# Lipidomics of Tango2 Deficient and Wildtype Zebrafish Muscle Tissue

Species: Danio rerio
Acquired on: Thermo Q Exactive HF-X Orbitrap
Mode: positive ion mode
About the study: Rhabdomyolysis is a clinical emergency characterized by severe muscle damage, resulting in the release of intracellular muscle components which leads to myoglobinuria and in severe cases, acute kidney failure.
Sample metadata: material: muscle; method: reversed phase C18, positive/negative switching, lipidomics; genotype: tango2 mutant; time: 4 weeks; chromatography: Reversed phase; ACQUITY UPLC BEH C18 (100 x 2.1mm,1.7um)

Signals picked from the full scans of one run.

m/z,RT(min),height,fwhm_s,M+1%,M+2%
338.342,8.85,3.6e6,6,-,-
1623.122,8.87,5.3e7,17,-,-
868.527,8.87,1.6e7,8,48,-
1682.119,8.87,7.8e6,8,-,-
712.527,8.87,5.3e6,6,-,-
858.526,8.87,4.5e6,10,-,-
1432.047,8.87,4.4e6,5,-,-
724.491,8.87,4.1e6,5,-,-
801.528,8.87,3.9e6,6,-,-
1554.053,8.87,3.7e6,10,-,-
1595.122,8.89,1.4e7,9,-,-
595.472,8.89,4.7e6,11,-,-
207.767,8.89,3.9e6,6,-,-
1505.108,8.91,7.4e7,6,99,51
671.504,8.91,6.8e7,8,61,-
1642.083,8.91,2.9e7,5,92,73
1678.145,8.91,2.0e7,6,97,47
1568.076,8.91,1.6e7,6,-,-
770.515,8.91,1.2e7,8,48,-
1666.152,8.91,1.2e7,11,80,-
777.524,8.91,5.7e6,18,-,-
1496.069,8.93,3.1e7,9,107,-
1429.077,8.93,2.7e7,8,96,42
1602.116,8.93,1.3e7,6,85,-
1458.054,8.93,1.3e7,8,94,-
1455.093,8.93,1.3e7,9,89,39
1481.106,8.93,9.2e6,8,79,-
1591.121,8.93,9.1e6,9,-,-
1518.088,8.93,7.4e6,14,113,-
1492.069,8.93,5.3e6,9,-,-
738.507,8.95,4.4e7,9,58,26
597.488,8.95,3.2e7,10,56,-
1614.134,8.95,2.4e7,11,52,54
1668.102,8.95,2.1e7,9,106,68
900.560,8.95,1.5e7,6,44,-
1690.150,8.95,1.1e7,11,113,38
1622.121,8.97,4.9e7,19,-,-
1547.092,8.97,4.7e7,9,-,-
884.541,8.97,1.8e7,11,-,-
1619.093,8.97,1.7e7,9,-,-
